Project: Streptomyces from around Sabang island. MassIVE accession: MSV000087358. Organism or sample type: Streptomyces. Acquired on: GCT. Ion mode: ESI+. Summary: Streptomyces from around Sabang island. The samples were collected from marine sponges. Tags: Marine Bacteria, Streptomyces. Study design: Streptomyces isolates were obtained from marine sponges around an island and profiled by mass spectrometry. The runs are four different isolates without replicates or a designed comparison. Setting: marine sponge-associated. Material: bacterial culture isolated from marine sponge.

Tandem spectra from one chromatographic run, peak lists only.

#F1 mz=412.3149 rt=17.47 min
91.0425, 1 | 98.0925, 14 | 99.0962, 1 |
105.0591, 1 | 107.0820, 1 | 119.0838, 1 |
126.1217, 1 | 143.0831, 1 | 382.3071, 2 |
383.1621, 1 | 394.3160, 1 | 396.3127, 2 |
397.3020, 1 | 398.3005, 1 | 410.3060, 2 |
412.3190, 100

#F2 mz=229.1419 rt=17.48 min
94.0590, 29 | 96.0688, 44 | 103.0480, 51 |
106.0596, 29 | 107.0787, 87 | 109.0580, 29 |
109.1285, 34 | 110.0560, 32 | 114.0859, 87 |
115.0500, 71 | 116.0547, 59 | 117.0509, 33 |
118.0577, 54 | 120.0324, 27 | 121.0560, 41 |
124.0680, 31 | 126.0397, 100 | 128.0677, 38 |
129.0617, 44 | 130.0629, 37 | 131.0927, 32 |
134.0612, 29 | 143.0601, 28 | 153.1179, 59 |
154.1617, 31 | 156.0464, 54 | 157.0784, 32 |
171.0855, 30

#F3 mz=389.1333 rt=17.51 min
93.0635, 7 | 95.0775, 12 | 120.0532, 7 |
130.0649, 76 | 131.0622, 8 | 136.9691, 13 |
149.0217, 19 | 154.9860, 14 | 160.0747, 7 |
173.0070, 9 | 266.9715, 7 | 308.9703, 25 |
309.2109, 11 | 309.9858, 8 | 310.9651, 8 |
312.1158, 8 | 327.2273, 12 | 329.1174, 7 |
331.1859, 10 | 343.1265, 8 | 355.2302, 21 |
359.1446, 8 | 361.1363, 15 | 371.1547, 15 |
373.2340, 20 | 387.1770, 10 | 387.2609, 13 |
389.1384, 100

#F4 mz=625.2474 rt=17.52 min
120.0461, 3 | 121.0613, 16 | 164.0643, 3 |
265.0871, 7 | 282.0846, 9 | 283.0847, 5 |
288.0342, 4 | 291.0625, 9 | 297.1104, 4 |
319.1454, 3 | 323.0895, 11 | 326.1144, 4 |
328.1468, 5 | 329.1582, 3 | 345.1176, 3 |
353.0800, 5 | 364.1104, 7 | 366.2271, 3 |
382.1790, 3 | 408.1180, 3 | 413.2532, 6 |
460.1718, 27 | 461.1799, 5 | 488.1674, 100 |
489.1727, 23 | 490.1802, 7 | 622.3826, 4 |
623.2415, 7

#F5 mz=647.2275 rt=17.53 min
283.1077, 6 | 285.0719, 6 | 288.0376, 7 |
301.0881, 7 | 310.0263, 6 | 316.1718, 7 |
328.1481, 27 | 329.1581, 7 | 330.1725, 6 |
332.1477, 6 | 334.1230, 6 | 335.1483, 6 |
337.1121, 10 | 349.1566, 9 | 355.1206, 6 |
356.1218, 7 | 359.0970, 6 | 375.2486, 6 |
382.1869, 6 | 389.1183, 25 | 391.1661, 6 |
421.1160, 6 | 422.1190, 7 | 424.0571, 6 |
424.2350, 6 | 438.1621, 6 | 645.2534, 10 |
647.2290, 100

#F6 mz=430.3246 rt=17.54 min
98.0922, 10 | 99.0931, 1 | 105.0600, 1 |
106.0740, 1 | 115.0519, 1 | 123.1084, 1 |
131.0701, 1 | 136.1006, 1 | 145.1057, 1 |
260.2292, 1 | 274.1068, 5 | 275.1100, 2 |
302.2354, 2 | 353.0810, 1 | 367.0959, 1 |
384.3155, 2 | 385.1446, 1 | 397.1142, 1 |
397.1927, 1 | 411.1493, 2 | 412.1266, 1 |
412.3169, 5 | 413.1489, 1 | 413.3153, 2 |
414.3266, 1 | 415.1878, 1 | 428.3185, 11 |
430.3294, 100

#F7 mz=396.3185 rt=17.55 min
98.0922, 7 | 99.0939, 1 | 105.0696, 1 |
107.0788, 1 | 109.0983, 1 | 120.0407, 2 |
143.0850, 1 | 145.0981, 1 | 150.1234, 1 |
152.1550, 1 | 164.1415, 1 | 166.1599, 1 |
316.1567, 1 | 319.1474, 1 | 378.3024, 1 |
380.3010, 1 | 394.3102, 28 | 396.3242, 100

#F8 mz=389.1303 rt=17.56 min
103.0506, 8 | 105.0703, 5 | 106.0591, 6 |
117.0615, 3 | 120.0454, 12 | 121.0398, 4 |
129.0574, 3 | 130.0625, 58 | 131.0662, 10 |
143.0668, 3 | 149.0202, 5 | 154.9842, 6 |
226.1048, 3 | 260.1038, 3 | 308.9744, 11 |
309.1295, 3 | 326.1393, 3 | 326.9822, 4 |
335.0634, 2 | 356.1098, 4 | 360.0842, 4 |
361.1374, 33 | 362.1384, 5 | 371.1346, 12 |
372.1512, 5 | 373.2066, 3 | 387.2483, 3 |
389.1324, 100

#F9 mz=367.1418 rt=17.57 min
106.0479, 2 | 108.0445, 34 | 109.0452, 4 |
118.0285, 2 | 120.0446, 3 | 124.0377, 4 |
126.0531, 27 | 130.0608, 2 | 136.0374, 100 |
137.0484, 6 | 146.0273, 7 | 147.0806, 3 |
154.0477, 8 | 164.0339, 12 | 166.0872, 2 |
204.1217, 2 | 265.0785, 15 | 266.0857, 2 |
283.0810, 4 | 287.1391, 4 | 288.1264, 4 |
305.1403, 3 | 321.1384, 27 | 322.1484, 7 |
324.1308, 2 | 349.1408, 30 | 350.1461, 4 |
365.1680, 6

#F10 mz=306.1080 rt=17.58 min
96.0718, 15 | 98.0406, 12 | 99.0758, 17 |
103.0497, 16 | 105.0552, 15 | 112.0743, 17 |
113.1018, 74 | 118.0600, 15 | 120.0423, 65 |
121.0589, 26 | 129.0605, 16 | 130.0635, 23 |
132.0447, 16 | 133.0443, 12 | 141.1091, 33 |
142.0960, 15 | 143.0799, 18 | 146.0656, 26 |
169.0936, 13 | 186.0971, 11 | 211.1102, 16 |
258.0967, 15 | 259.0897, 11 | 261.0621, 12 |
274.0843, 100 | 274.1874, 16 | 275.0948, 30 |
304.1212, 13

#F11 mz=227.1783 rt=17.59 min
86.0783, 19 | 91.0474, 16 | 92.0497, 17 |
95.0630, 14 | 96.0735, 21 | 98.0966, 46 |
99.0789, 20 | 100.1256, 15 | 100.9950, 16 |
105.0658, 41 | 107.0467, 45 | 108.0739, 37 |
114.0930, 100 | 115.0449, 19 | 115.0959, 18 |
120.0553, 16 | 121.0793, 27 | 123.0855, 14 |
125.1175, 15 | 127.0384, 15 | 130.0652, 15 |
134.0817, 18 | 135.0890, 29 | 139.0631, 18 |
139.1328, 16 | 144.0873, 19 | 155.1652, 16 |
182.1493, 43

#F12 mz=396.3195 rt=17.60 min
98.0921, 5 | 99.0934, 1 | 105.0702, 1 |
119.0844, 1 | 131.0847, 1 | 145.0964, 1 |
148.1086, 1 | 150.1300, 1 | 152.1429, 1 |
157.1013, 1 | 164.1427, 1 | 166.1614, 1 |
380.2940, 1 | 381.2940, 1 | 394.3083, 12 |
396.3243, 100

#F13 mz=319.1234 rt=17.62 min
92.0497, 2 | 103.0489, 2 | 104.0493, 4 |
109.0658, 2 | 110.0579, 2 | 115.0568, 2 |
117.0696, 3 | 119.0649, 3 | 120.0430, 8 |
129.0462, 3 | 130.0410, 6 | 131.0581, 15 |
132.0430, 21 | 133.0446, 2 | 134.0686, 2 |
147.0529, 27 | 187.0526, 3 | 249.0761, 2 |
275.1019, 4 | 276.0936, 2 | 283.0765, 2 |
292.1638, 3 | 299.1816, 2 | 301.1212, 8 |
302.1134, 2 | 303.1103, 2 | 317.1540, 2 |
319.1277, 100

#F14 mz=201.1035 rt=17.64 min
89.0270, 14 | 90.0508, 13 | 91.0476, 100 |
95.0814, 23 | 98.0124, 11 | 102.0403, 11 |
103.0472, 27 | 105.0350, 21 | 107.0599, 28 |
112.9982, 10 | 115.0591, 31 | 116.0490, 57 |
117.0791, 39 | 119.0486, 22 | 120.0497, 12 |
122.0580, 11 | 124.0491, 18 | 125.0679, 22 |
126.0293, 16 | 128.0633, 12 | 130.0679, 16 |
131.0608, 28 | 132.0745, 11 | 134.0557, 11 |
142.0762, 13 | 143.0792, 10 | 145.0546, 13 |
174.1344, 13

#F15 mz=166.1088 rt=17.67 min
89.0349, 5 | 92.0446, 3 | 93.0518, 30 |
94.0537, 10 | 101.0356, 3 | 102.0396, 5 |
103.0553, 13 | 104.0531, 4 | 105.0679, 100 |
106.0671, 37 | 107.9955, 5 | 115.0543, 21 |
116.0515, 8 | 118.0695, 7 | 119.0672, 8 |
122.0575, 5 | 126.0716, 4 | 128.0518, 4 |
131.0790, 3 | 134.0885, 5 | 135.0938, 3 |
138.0887, 3 | 139.0515, 3 | 141.0699, 3 |
149.1047, 6 | 154.0601, 3 | 157.0887, 3 |
158.0987, 3

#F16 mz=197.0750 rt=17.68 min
91.0494, 27 | 94.0672, 22 | 98.0591, 40 |
100.0659, 17 | 102.0470, 26 | 103.0514, 100 |
107.0802, 36 | 113.0769, 21 | 114.0596, 21 |
115.0531, 29 | 117.0659, 49 | 118.0640, 82 |
124.1018, 30 | 125.0635, 30 | 127.0513, 35 |
128.0546, 36 | 130.0636, 41 | 134.0616, 17 |
138.0774, 18 | 139.0451, 17 | 141.0657, 19 |
152.0580, 26 | 152.9715, 17 | 154.0761, 40 |
155.0614, 19 | 166.0701, 21 | 167.0868, 31 |
170.0899, 19

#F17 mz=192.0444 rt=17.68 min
91.0451, 22 | 92.0511, 20 | 98.0088, 6 |
100.9073, 6 | 101.0133, 36 | 102.0287, 11 |
103.0520, 20 | 103.9359, 10 | 105.0685, 32 |
106.0393, 15 | 107.0502, 100 | 108.0581, 12 |
115.0454, 11 | 121.0659, 23 | 122.0250, 9 |
124.0582, 11 | 127.1050, 13 | 131.0771, 23 |
133.0321, 23 | 135.0758, 8 | 141.0427, 7 |
148.0763, 32 | 149.0278, 21 | 151.0206, 18 |
152.0157, 12 | 160.0623, 5 | 161.0127, 9 |
167.0706, 10

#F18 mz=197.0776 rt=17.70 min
91.0456, 20 | 96.0033, 20 | 97.0362, 35 |
98.0522, 38 | 99.0536, 23 | 100.0192, 22 |
100.0648, 24 | 100.9929, 22 | 102.0447, 30 |
108.0481, 28 | 110.0587, 22 | 113.0753, 23 |
115.0453, 43 | 116.0500, 26 | 117.0576, 100 |
118.0575, 53 | 121.0597, 45 | 123.0595, 20 |
128.0480, 44 | 130.0617, 98 | 136.0356, 23 |
139.1053, 24 | 141.0629, 22 | 141.1866, 27 |
154.0705, 39 | 155.0688, 40 | 156.0611, 25 |
167.0590, 26

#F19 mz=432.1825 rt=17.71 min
98.0900, 5 | 105.0698, 4 | 106.0587, 4 |
120.0487, 4 | 121.0573, 5 | 130.0648, 7 |
132.0755, 4 | 158.0573, 4 | 259.0574, 4 |
267.1129, 4 | 309.0648, 3 | 323.0948, 6 |
330.1548, 3 | 343.3188, 3 | 353.0477, 7 |
354.0724, 5 | 355.1512, 4 | 356.1350, 4 |
385.1387, 3 | 387.1419, 5 | 397.1316, 5 |
398.1435, 4 | 402.1383, 4 | 414.1484, 5 |
414.3490, 4 | 415.1439, 4 | 430.3279, 100 |
432.1881, 80

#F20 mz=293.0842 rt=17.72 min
91.0516, 9 | 101.0307, 8 | 102.0405, 34 |
103.0497, 14 | 104.0374, 11 | 105.0618, 25 |
106.0609, 8 | 107.0429, 9 | 116.0547, 9 |
118.0610, 14 | 119.0620, 6 | 120.0735, 9 |
121.0361, 6 | 123.1446, 6 | 125.1293, 6 |
126.0549, 6 | 128.0489, 43 | 129.0557, 100 |
130.0631, 25 | 132.0442, 6 | 133.0507, 62 |
134.0802, 8 | 150.0839, 6 | 167.0559, 7 |
265.0862, 9 | 275.0709, 14 | 277.1064, 12 |
291.1347, 15

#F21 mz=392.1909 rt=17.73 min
95.0469, 19 | 98.0906, 49 | 105.0657, 35 |
106.0705, 23 | 107.0709, 19 | 108.0357, 30 |
117.0611, 24 | 120.0400, 100 | 121.0878, 22 |
122.0286, 18 | 130.0602, 27 | 131.0528, 21 |
132.0423, 33 | 149.0211, 86 | 154.0607, 12 |
219.0650, 19 | 282.1182, 23 | 284.1245, 23 |
303.0323, 15 | 314.0921, 29 | 315.1236, 18 |
331.0980, 13 | 358.1310, 15 | 374.1911, 13 |
375.1115, 16 | 375.1940, 12 | 376.1574, 41 |
390.1819, 64

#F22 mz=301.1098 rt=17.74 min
95.0787, 21 | 97.0564, 23 | 106.0623, 82 |
109.0679, 23 | 112.0323, 57 | 113.0676, 24 |
115.0621, 26 | 120.0678, 33 | 121.0299, 56 |
122.0550, 42 | 123.0796, 29 | 125.1403, 21 |
130.0592, 100 | 133.0500, 20 | 135.0880, 26 |
136.0782, 37 | 147.0492, 23 | 147.1033, 31 |
255.1109, 27 | 257.1159, 66 | 269.1139, 25 |
270.1327, 29 | 282.1138, 42 | 283.1280, 100 |
284.1077, 28 | 285.1474, 23 | 287.1334, 27 |
299.1307, 47

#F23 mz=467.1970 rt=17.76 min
91.0495, 5 | 92.0424, 5 | 120.0424, 100 |
121.0596, 7 | 122.0639, 6 | 132.0501, 6 |
138.0489, 13 | 146.0563, 34 | 148.0412, 14 |
259.0744, 6 | 277.0836, 29 | 279.1166, 5 |
284.0186, 5 | 291.0477, 5 | 295.1295, 13 |
296.1264, 5 | 319.1633, 19 | 320.1635, 8 |
351.1018, 5 | 375.1508, 25 | 376.1568, 8 |
387.1316, 11 | 392.1505, 6 | 393.1720, 9 |
405.1524, 6 | 449.1921, 13 | 450.1721, 5 |
465.2118, 12

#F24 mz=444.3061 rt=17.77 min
98.0915, 16 | 101.0000, 4 | 105.0707, 5 |
107.0507, 5 | 112.0734, 4 | 115.0322, 3 |
124.1090, 7 | 136.0482, 4 | 147.0927, 4 |
269.1148, 4 | 279.1242, 6 | 284.1196, 3 |
291.0594, 5 | 366.2604, 3 | 367.1323, 3 |
380.3315, 4 | 383.1955, 4 | 398.3419, 5 |
408.2872, 10 | 409.2824, 6 | 412.1173, 4 |
412.3045, 4 | 426.3001, 82 | 427.2993, 19 |
428.1844, 6 | 442.1894, 8 | 442.3034, 7 |
444.3087, 100

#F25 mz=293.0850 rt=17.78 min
91.0459, 9 | 102.0448, 7 | 103.0492, 34 |
105.0584, 31 | 107.0534, 10 | 113.0365, 7 |
115.0559, 5 | 117.0550, 10 | 118.0695, 8 |
120.0786, 100 | 121.0695, 8 | 125.0258, 8 |
128.0476, 14 | 129.0571, 85 | 130.0600, 28 |
131.0443, 6 | 133.0507, 47 | 134.0575, 7 |
135.1010, 8 | 146.0636, 5 | 147.0708, 6 |
155.0527, 6 | 161.0414, 14 | 263.0876, 5 |
267.1334, 9 | 273.0994, 5 | 275.0774, 17 |
291.1651, 8

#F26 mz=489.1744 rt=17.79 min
120.0475, 3 | 137.0704, 2 | 279.1297, 7 |
286.0711, 2 | 303.1075, 2 | 309.0976, 2 |
310.1721, 2 | 313.1349, 2 | 317.1277, 3 |
318.1185, 3 | 335.1055, 2 | 345.2309, 2 |
353.1322, 2 | 359.1577, 24 | 360.1557, 4 |
371.1580, 4 | 372.1581, 4 | 391.1000, 2 |
409.1625, 4 | 410.1198, 2 | 411.1679, 2 |
413.1218, 2 | 413.2585, 2 | 415.1332, 3 |
456.1909, 2 | 471.1589, 2 | 487.1812, 5 |
489.1816, 100

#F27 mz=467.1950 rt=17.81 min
104.0462, 3 | 117.0608, 4 | 120.0423, 100 |
121.0477, 10 | 122.0549, 7 | 130.0554, 4 |
132.0478, 5 | 138.0513, 10 | 146.0594, 23 |
147.0702, 6 | 148.0394, 15 | 260.0690, 3 |
277.0803, 19 | 278.0863, 4 | 279.1317, 4 |
319.1592, 26 | 320.1556, 6 | 337.1652, 5 |
347.1544, 4 | 351.1111, 3 | 359.1328, 3 |
375.1498, 25 | 376.1534, 4 | 393.1602, 14 |
431.1837, 3 | 449.1912, 11 | 452.1390, 3 |
465.2244, 6

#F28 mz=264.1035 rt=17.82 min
97.0057, 9 | 99.0209, 15 | 103.0499, 40 |
104.0558, 12 | 112.0233, 11 | 113.0325, 9 |
114.0374, 8 | 115.0522, 43 | 116.0623, 22 |
117.0645, 9 | 120.0761, 22 | 121.0769, 8 |
128.0583, 7 | 129.0694, 21 | 130.0648, 100 |
131.0746, 12 | 138.0354, 16 | 141.0675, 19 |
147.0277, 17 | 148.0263, 9 | 153.0704, 7 |
167.0775, 8 | 171.1012, 6 | 180.0806, 6 |
246.0929, 70 | 247.0973, 24 | 248.0918, 12 |
264.1071, 15

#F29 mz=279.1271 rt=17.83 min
91.0517, 13 | 95.0168, 11 | 97.0752, 8 |
105.0684, 17 | 109.0578, 9 | 110.0511, 8 |
114.0495, 8 | 115.0496, 12 | 116.0465, 9 |
117.0612, 8 | 118.0726, 19 | 120.0768, 11 |
121.0368, 15 | 131.0906, 11 | 132.0930, 27 |
136.0609, 10 | 144.0774, 25 | 149.0238, 26 |
151.0412, 9 | 194.0833, 9 | 205.0804, 8 |
221.0902, 14 | 230.0745, 10 | 251.1012, 8 |
263.1606, 8 | 265.9349, 8 | 277.1306, 25 |
279.1267, 100

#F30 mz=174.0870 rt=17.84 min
93.0354, 3 | 95.0052, 16 | 96.0385, 16 |
98.0453, 13 | 101.0175, 100 | 102.0448, 15 |
103.0394, 13 | 104.0545, 15 | 105.0688, 22 |
110.0102, 2 | 115.0524, 26 | 117.0494, 13 |
118.0638, 16 | 119.1175, 3 | 122.0761, 12 |
129.0697, 16 | 130.0624, 47 | 130.1530, 11 |
131.0780, 28 | 132.0885, 7 | 155.0611, 8 |
158.0552, 15
